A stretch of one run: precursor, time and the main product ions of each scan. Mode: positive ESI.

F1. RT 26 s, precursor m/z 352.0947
90.9774 6
187.0168 7
193.1335 6
195.0217 4
211.0164 6
224.9955 7
227.0113 7
229.0271 6
241.0262 7
245.0217 5
267.0787 74
281.0583 21
283.0380 5
283.0734 21
285.0893 88
301.0814 7
311.0683 90
329.0782 100

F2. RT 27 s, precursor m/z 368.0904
86.0969 4
87.0446 14
185.0007 7
209.1285 7
211.0168 6
216.1229 6
240.9905 5
257.0208 5
271.0005 5
281.0576 18
283.0737 48
297.0527 17
299.0334 4
299.0678 57
301.0843 57
317.0813 9
327.0634 100
345.0739 88

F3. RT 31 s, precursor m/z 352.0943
90.9770 4
187.0162 5
211.0160 5
219.1780 4
220.1188 5
224.9953 8
227.0117 7
229.0267 4
243.0066 4
267.0788 72
267.1073 4
281.0576 18
283.0728 21
285.0894 82
301.0822 9
306.7451 4
311.0681 90
329.0784 100

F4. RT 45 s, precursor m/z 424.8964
90.9771 100
106.9509 7
158.9641 3
218.1746 9
220.9339 65
288.9219 42
306.7725 2
306.8020 3
306.8307 4

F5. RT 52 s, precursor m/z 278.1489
87.0446 100
88.0479 16
89.0486 16
90.9771 9
158.0984 4
174.1125 4
213.9226 3
216.1228 3
217.1261 2
218.1236 7
278.1484 19

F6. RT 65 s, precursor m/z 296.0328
87.0446 2
97.0765 4
125.0710 7
141.9949 2
153.0656 3
197.0011 5
211.0161 52
224.9962 2
227.0110 39
229.0268 100
245.0216 21
252.0426 2
255.0059 51
273.0164 88

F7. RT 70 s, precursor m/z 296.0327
87.0446 3
97.0765 3
125.0710 8
141.9955 2
153.0659 4
197.0009 5
211.0162 56
224.9959 2
227.0112 39
229.0269 100
245.0217 25
255.0060 50
273.0164 91
296.0331 3

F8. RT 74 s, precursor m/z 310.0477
111.0919 4
139.0864 8
151.0862 3
195.0214 5
211.0159 5
225.0317 67
225.0541 4
239.0109 5
241.0268 42
243.0425 100
246.8844 3
259.0372 17
266.0564 3
268.8693 6
269.0214 65
286.8785 4
287.0323 90
306.7737 4

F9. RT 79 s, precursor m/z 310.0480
98.0969 3
100.0761 3
136.0618 4
139.0867 9
172.0056 3
195.0215 7
211.0163 5
225.0319 67
228.8749 3
239.0110 3
241.0269 38
243.0426 100
259.0374 21
266.0588 3
268.8687 4
269.0216 67
286.8801 3
287.0323 86

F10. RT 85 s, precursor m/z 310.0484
111.0919 3
136.0619 5
139.0871 8
151.0872 4
195.0218 7
211.0166 4
225.0318 68
228.8745 3
239.0111 4
241.0269 39
243.0426 100
259.0374 19
266.0596 3
268.8699 6
269.0216 70
269.0934 5
286.8787 4
287.0323 90

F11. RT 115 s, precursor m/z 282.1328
90.9771 44
149.0233 93
193.0494 21
197.8906 9
237.0756 9
241.1975 4
253.8802 18
258.8836 6
282.1317 100

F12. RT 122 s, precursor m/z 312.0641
88.0761 4
156.9691 3
170.9850 3
186.9800 7
188.9952 4
200.9954 3
204.9911 10
213.0321 3
219.0055 3
227.0476 28
241.0262 3
243.0426 32
245.0582 72
261.0535 22
271.0373 29
289.0479 100
306.7603 2
307.0561 3

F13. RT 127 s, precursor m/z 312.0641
88.0762 4
156.9692 5
170.9853 4
186.9802 10
188.9960 8
202.9749 2
204.9908 13
213.0315 3
227.0475 34
241.0268 4
243.0425 29
245.0580 74
261.0530 17
265.9130 2
271.0099 2
271.0374 32
289.0479 100
312.0660 3

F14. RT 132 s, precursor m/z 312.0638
88.0762 4
156.9696 3
170.9852 5
186.9801 9
188.9956 6
199.0534 2
202.9756 3
204.9907 10
225.0309 2
227.0476 30
227.0692 2
241.0264 2
243.0424 29
245.0582 66
261.0525 18
271.0373 28
289.0479 100
307.0590 3

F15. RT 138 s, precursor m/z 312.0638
117.9592 3
146.9855 2
156.9697 4
173.0010 3
184.9647 2
186.0218 3
186.9805 3
199.0540 3
200.9950 6
204.9912 3
225.0326 2
227.0475 28
241.0271 12
243.0424 30
245.0581 73
261.0529 17
271.0371 27
289.0479 100

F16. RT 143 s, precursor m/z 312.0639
88.0761 2
156.9697 3
173.0009 3
186.0211 3
197.0008 3
200.9953 5
202.9749 3
225.0322 3
227.0476 28
241.0266 12
243.0424 28
245.0581 73
261.0530 16
271.0371 28
289.0478 100
312.0634 2

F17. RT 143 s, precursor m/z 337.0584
84.9602 52
132.9582 20
144.9586 8
158.9737 17
160.9531 9
174.9693 22
186.9687 41
198.9685 28
202.9636 14
216.9793 22
220.9746 13
231.0311 19
234.9896 32
245.0801 17
263.0916 10
273.0755 100
291.0524 22
291.0862 47

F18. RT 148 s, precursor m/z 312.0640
88.0762 3
149.0235 4
156.9694 3
173.0008 4
184.9644 3
186.0212 3
197.0008 3
200.9955 6
202.9743 3
227.0473 27
241.0267 11
243.0425 28
245.0580 72
261.0532 17
271.0370 27
289.0477 100
312.0645 2

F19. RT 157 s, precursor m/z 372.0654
90.9770 7
98.9846 100
122.0636 5
130.0866 24
174.9920 41
251.0001 25
306.7189 8
306.7475 7
306.7754 4
312.2169 10
327.0070 8
354.2274 4

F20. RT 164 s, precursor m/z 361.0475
149.0231 3
181.0761 2
199.0869 10
209.0015 9
227.0108 3
279.0315 2
297.0402 2
305.0591 3
306.7195 2
306.7471 2
315.0414 7
317.0581 5
333.0533 100
361.0483 16

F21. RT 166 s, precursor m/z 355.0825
90.9771 5
138.0911 2
153.1151 2
154.0734 3
169.9902 4
210.0082 10
226.0034 9
228.0192 5
252.9903 4
253.9983 100
268.0501 3
271.0005 2
272.0088 15
296.0450 10
308.8994 3
313.8478 2
314.0556 13
332.0663 8

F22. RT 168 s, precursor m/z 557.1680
133.0865 2
193.0506 5
209.0026 2
305.0594 2
315.0439 5
317.0592 4
321.0952 5
333.0532 100
361.0480 55
365.1216 3
511.1634 4
557.1631 63

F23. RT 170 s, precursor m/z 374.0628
98.9846 100
174.9922 27
176.9891 11
183.1014 3
250.9999 7
252.9970 15
329.0052 8

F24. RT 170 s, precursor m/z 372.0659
98.9846 100
174.9921 39
251.0000 23
327.0077 9

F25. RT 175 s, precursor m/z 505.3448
161.0960 9
175.1116 10
189.1270 4
245.1899 5
274.1597 3
288.1755 3
298.1983 5
357.2579 2
358.2547 100
505.3447 33

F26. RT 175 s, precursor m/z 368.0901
86.0969 3
185.0008 5
209.1283 4
211.0164 5
240.9903 6
257.0216 7
271.0004 3
281.0574 10
283.0736 46
297.0529 14
299.0343 3
299.0683 59
301.0842 53
304.0663 5
317.0793 8
327.0634 100
345.0740 74
368.0899 5

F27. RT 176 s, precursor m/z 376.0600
87.0446 3
98.9846 100
100.9890 2
121.0650 13
138.0911 4
174.9924 13
176.9888 23
180.1018 18
197.0903 5
197.1283 5
217.1586 2
232.9946 3
252.9978 17
254.9945 5
331.0011 8

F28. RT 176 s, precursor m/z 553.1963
98.9845 8
149.0233 3
174.9919 4
227.1389 6
259.1158 5
281.0574 13
283.0736 20
297.0528 8
299.0685 56
301.0844 29
317.0779 6
327.0634 55
345.0740 52
484.1927 4
489.1779 7
507.1898 100
525.2000 42
548.2174 3

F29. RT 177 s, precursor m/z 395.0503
84.9603 4
101.0603 5
127.9562 4
163.1649 4
204.1496 4
218.0806 4
249.1209 100
259.1140 9
261.2532 4
263.0365 7
279.0310 8
307.0257 22
321.0531 4
325.0352 7
331.1045 10
349.0457 89
349.1099 5
367.0535 11

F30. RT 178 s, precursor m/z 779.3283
281.0580 5
283.0743 10
297.0529 3
299.0683 25
301.0841 14
306.7027 2
306.7306 2
327.0636 33
344.0728 3
345.0742 32
489.1784 8
505.1752 2
507.1901 100
524.1907 2
525.2000 40
553.1948 5

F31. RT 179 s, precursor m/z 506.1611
98.9845 18
121.0649 26
138.0913 5
174.9920 7
180.1017 16
234.0207 7
251.0001 4
252.0315 100
280.0264 38
359.2577 5
460.1524 14

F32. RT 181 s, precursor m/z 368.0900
185.0008 4
209.1281 3
211.0163 4
240.9906 4
257.0216 5
271.0018 2
281.0577 10
283.0736 34
297.0529 11
299.0685 74
301.0842 39
304.0667 3
309.0525 2
317.0797 8
327.0634 100
345.0740 54
368.0896 4

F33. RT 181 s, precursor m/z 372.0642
89.0605 2
98.9846 100
111.0447 2
121.0654 3
133.0864 3
174.9920 39
224.0655 5
251.0000 21
255.0425 4
269.9936 7
287.0337 3
301.0482 6
303.0634 4
327.0085 7
327.2037 2
331.0595 5
344.0658 3
349.0706 3

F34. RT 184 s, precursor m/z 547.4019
147.0802 3
161.0960 12
175.1118 9
189.1272 4
245.1903 4
274.1615 2
357.2578 2
358.2547 91
489.3524 2
547.3953 100

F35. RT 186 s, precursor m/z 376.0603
98.9846 100
121.0649 2
123.0795 7
124.0827 3
174.9921 13
176.9890 24
252.9970 15
254.9933 6
294.1635 3
331.0024 9
335.0945 4

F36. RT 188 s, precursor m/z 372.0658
98.9846 100
174.9921 39
251.0000 23
327.0080 9

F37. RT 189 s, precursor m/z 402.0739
87.0447 2
202.0313 6
240.9904 3
246.0206 2
278.0471 2
287.0456 3
315.0415 23
317.0578 19
333.0528 100
356.0687 3
361.0477 77
379.0538 4

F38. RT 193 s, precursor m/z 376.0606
98.9846 100
100.9888 3
144.0478 4
174.9921 12
176.9890 25
252.9971 16
254.9942 8
331.0024 11
335.0951 4

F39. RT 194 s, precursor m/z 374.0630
98.9846 100
123.0792 4
174.9921 24
176.9890 13
250.9998 8
252.9969 16
329.0051 9

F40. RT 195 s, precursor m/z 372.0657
98.9845 100
174.9921 37
250.9997 21
327.0080 9

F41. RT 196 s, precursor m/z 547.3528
147.0804 3
161.0960 11
175.1116 10
189.1275 5
245.1897 5
274.1609 3
357.2594 2
358.2547 100
547.3463 14

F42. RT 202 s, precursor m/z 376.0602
87.0444 2
98.9846 100
100.9889 3
118.0326 2
132.1022 2
144.0477 6
174.9922 11
176.9890 26
211.1444 3
243.1492 4
244.1523 15
252.9969 14
254.9944 9
331.0023 8

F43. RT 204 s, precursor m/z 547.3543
84.9603 4
147.0802 3
161.0960 12
175.1116 11
189.1273 7
234.1294 3
245.1898 5
274.1608 2
313.1068 9
314.1096 8
331.1173 4
332.1191 3
357.2574 3
358.2548 100
547.3531 16

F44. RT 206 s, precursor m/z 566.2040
124.0758 8
154.0735 9
167.1307 8
210.0083 8
226.0035 14
253.9982 99
272.0093 17
282.0660 16
285.0541 16
310.0602 24
311.0691 9
328.0713 15
329.0784 9
356.0663 100
474.1920 10
479.1979 9
510.2153 9
538.2073 22

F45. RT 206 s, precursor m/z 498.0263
87.0447 9
208.8830 26
226.8936 24
236.8779 27
246.8624 8
254.8884 16
264.8727 100
267.0786 20
282.8836 42
285.0898 29
311.0687 30
329.0794 30
373.0147 23
410.9933 16
429.0042 76
434.2899 11
447.0146 100
457.0005 7

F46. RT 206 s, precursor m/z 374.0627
98.9846 100
132.1019 5
174.9921 25
176.9890 12
251.0002 7
252.9970 16
253.9975 3
329.0053 9

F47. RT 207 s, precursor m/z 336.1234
84.9603 49
85.0652 3
86.0970 59
87.0447 3
102.9707 4
104.0709 5
118.0323 2
149.0958 2
167.1067 4
233.1900 3
267.1011 4
285.1117 24
295.0969 10
295.1867 4
303.1219 11
313.1069 100
331.1179 27

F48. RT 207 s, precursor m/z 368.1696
87.0446 100
98.9846 12
107.0494 8
130.0866 4
174.1121 3
174.9918 3
179.0703 26
216.1231 37
217.1066 8
234.1324 3
267.1327 2
308.1490 4
368.1687 37

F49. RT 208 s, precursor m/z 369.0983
87.0446 5
90.9771 7
154.0738 2
158.9642 2
210.0086 11
226.0033 9
228.0190 6
252.9899 2
253.9983 100
267.0059 2
272.0089 10
282.0662 3
295.0250 3
310.0599 3
328.0715 12
346.0824 5

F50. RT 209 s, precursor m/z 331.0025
98.9846 100
100.9887 3
118.0323 63
166.0354 8
174.9921 7
176.9890 13
226.8779 3
244.8888 2
252.9972 3
266.8730 6
284.8839 4

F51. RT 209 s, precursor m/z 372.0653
87.0444 3
89.0603 23
98.9846 100
133.0860 18
154.0736 3
155.0776 3
174.9922 40
177.1125 4
251.0000 23
255.0004 2
327.0081 9
331.0729 3
349.0818 3
355.2334 5

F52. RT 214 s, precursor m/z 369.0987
90.9771 3
154.0734 2
210.0086 12
226.0033 10
228.0192 5
253.9983 100
272.0087 10
282.0659 3
328.0714 8
346.0823 5

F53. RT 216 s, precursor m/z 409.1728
133.0171 2
189.0434 4
191.0592 4
207.0539 4
247.0851 14
265.0959 5
287.1167 5
303.1111 3
305.1269 23
345.1578 3
361.1524 3
363.1688 100

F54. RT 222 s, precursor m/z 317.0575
89.0603 4
130.0653 1
149.0233 24
150.0267 29
193.0493 5
194.0529 12
202.0308 2
224.8994 1
230.0243 1
235.1692 2
238.0793 2
248.9006 2
252.8948 2
257.0352 14
271.1511 8
282.1049 4
299.2420 3
317.0565 100

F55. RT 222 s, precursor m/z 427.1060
271.0522 2
299.0472 11
301.0632 22
317.0581 100
345.0529 78

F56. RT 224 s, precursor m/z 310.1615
118.0323 24
146.0633 100
195.0618 2
265.1037 37

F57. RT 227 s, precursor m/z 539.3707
87.0445 2
104.0711 2
105.0703 2
147.0803 7
161.0961 31
161.1326 2
175.1117 23
189.1276 11
203.1436 3
245.1900 9
350.2689 100
392.2802 17
434.2899 20

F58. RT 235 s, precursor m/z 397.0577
116.9635 25
132.9583 5
134.9739 12
149.0233 2
158.9737 3
160.9894 19
176.9845 7
179.0000 100
202.0159 4
205.0155 3
265.0135 3
309.0042 6
333.0957 3
335.0209 8
397.0576 68

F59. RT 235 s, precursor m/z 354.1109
87.0443 3
101.0602 15
195.1493 10
199.0156 4
215.0476 3
229.0275 3
241.1000 2
243.0425 5
248.9005 5
266.9112 3
269.0946 28
283.0735 10
285.0896 26
287.1051 52
303.0997 11
313.0841 36
331.0949 100
354.1103 4

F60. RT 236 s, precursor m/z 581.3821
87.0446 4
105.0702 3
119.0856 3
133.1010 3
146.0812 3
147.0802 11
147.1165 2
151.0757 2
161.0960 44
175.1117 34
189.1273 18
203.1431 4
245.1895 11
392.2792 100
434.2898 42

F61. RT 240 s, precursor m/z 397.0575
116.9636 25
132.9583 4
134.9740 11
158.9738 3
160.9894 18
176.9844 7
179.0001 100
202.0158 4
205.0154 3
265.0130 3
309.0045 6
335.0208 8
397.0578 77

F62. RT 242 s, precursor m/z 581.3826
87.0447 3
105.0702 4
119.0859 2
133.1016 2
146.0815 3
147.0802 11
161.0960 40
161.1327 2
163.1120 2
165.0915 2
175.1117 35
181.0968 5
189.1272 17
203.1429 4
245.1898 10
392.2792 100
434.2897 40

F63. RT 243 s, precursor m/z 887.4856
199.0941 1
213.1108 2
227.0884 1
243.1212 1
259.1156 1
271.1512 1
283.1163 2
317.1584 2
325.1646 1
341.1599 1
400.4937 1
417.2092 4
435.2189 19
475.2491 10
493.2615 34
599.1025 1
648.8404 1
887.4816 100

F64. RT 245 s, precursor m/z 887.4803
199.0954 1
213.1110 2
271.1519 1
283.1167 3
287.1436 1
317.1590 2
341.1587 1
359.1706 1
417.2121 4
417.2602 1
435.2195 20
475.2510 12
493.2617 33
551.3037 1
665.5872 1
785.5190 1
887.4816 100

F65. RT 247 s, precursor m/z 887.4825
199.0950 2
213.1093 3
227.0893 1
243.1210 2
259.1161 1
271.1525 2
283.1158 2
317.1581 2
325.1614 1
341.1587 2
417.2104 5
435.2198 24
475.2516 11
475.3146 1
493.2615 34
551.3068 1
588.5220 1
887.4819 100

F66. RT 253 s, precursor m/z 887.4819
199.0950 2
213.1108 2
243.1221 2
259.1165 2
271.1537 2
283.1167 2
317.1565 4
341.1584 2
417.2094 9
435.2196 22
475.2515 13
493.2616 56
533.2947 2
551.3046 11
887.4816 100

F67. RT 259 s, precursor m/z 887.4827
197.8375 2
199.0952 3
243.1201 2
271.1530 2
317.1578 6
417.2097 13
435.2199 24
475.2497 14
493.2617 73
533.2936 4
551.3033 29
560.3987 2
561.3986 6
887.4813 100

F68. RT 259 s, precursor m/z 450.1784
87.0448 7
89.0602 32
90.9773 10
95.0499 9
101.1080 9
107.0165 27
122.0719 7
123.0797 15
149.0232 100
151.0424 85
169.0530 12
175.1121 7
189.1277 7
237.0765 11
306.6849 7
330.1960 6
348.2536 10
450.1773 7

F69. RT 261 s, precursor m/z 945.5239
199.0936 3
213.1089 2
227.0901 2
243.1206 1
257.1375 1
271.1508 3
283.1153 2
287.1492 1
301.1635 1
317.1560 3
341.1589 2
417.2066 2
435.2199 11
475.2512 8
493.2616 34
533.2935 7
551.3040 21
945.5236 100

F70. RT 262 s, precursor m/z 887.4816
109.9075 4
128.8904 4
250.0770 4
300.0042 4
306.6697 9
317.1562 5
417.2098 10
435.2204 22
475.2506 16
493.2612 75
551.3041 46
561.3929 18
887.4813 100

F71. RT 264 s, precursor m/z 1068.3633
89.0601 31
133.0865 12
149.0232 100
193.0494 74
237.0753 28
281.1013 26
306.6902 3
325.1277 4
358.1756 2
473.1444 17
517.1680 3
709.2076 3
776.7266 2
785.6700 3
881.9724 3

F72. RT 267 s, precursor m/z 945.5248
199.0951 3
213.1114 1
227.0896 1
243.1207 2
257.1370 2
271.1521 3
283.1171 1
317.1564 4
341.1600 2
399.2018 1
417.2062 4
435.2203 11
475.2502 12
493.2619 41
533.2944 7
551.3038 32
609.3475 2
945.5231 100

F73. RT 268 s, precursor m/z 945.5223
199.0950 2
213.1115 2
227.0899 1
243.1217 2
257.1372 3
259.1166 1
271.1528 3
283.1165 2
317.1564 5
375.2016 2
417.2092 5
435.2195 10
475.2505 16
493.2614 49
533.2938 8
551.3036 42
609.3422 5
945.5235 100

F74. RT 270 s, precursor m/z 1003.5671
146.8153 2
199.0946 3
227.0909 5
271.1522 5
283.1166 2
317.1567 3
338.1152 2
341.1587 4
435.2193 5
475.2541 8
493.2621 28
533.2964 9
551.3030 35
591.3341 4
609.3471 10
833.4838 3
970.7811 2
1003.5653 100

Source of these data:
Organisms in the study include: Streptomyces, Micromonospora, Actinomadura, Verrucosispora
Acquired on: Q Exactive
Preparation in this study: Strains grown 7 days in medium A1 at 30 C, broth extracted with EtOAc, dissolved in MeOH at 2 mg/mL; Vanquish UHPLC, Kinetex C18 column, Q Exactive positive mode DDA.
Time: 7 days
Method: Q Exactive, C18, positive mode
Medium: medium A1
Material: bacterial culture crude extract
Strain: PTE-001
Extract: ethyl acetate
Study: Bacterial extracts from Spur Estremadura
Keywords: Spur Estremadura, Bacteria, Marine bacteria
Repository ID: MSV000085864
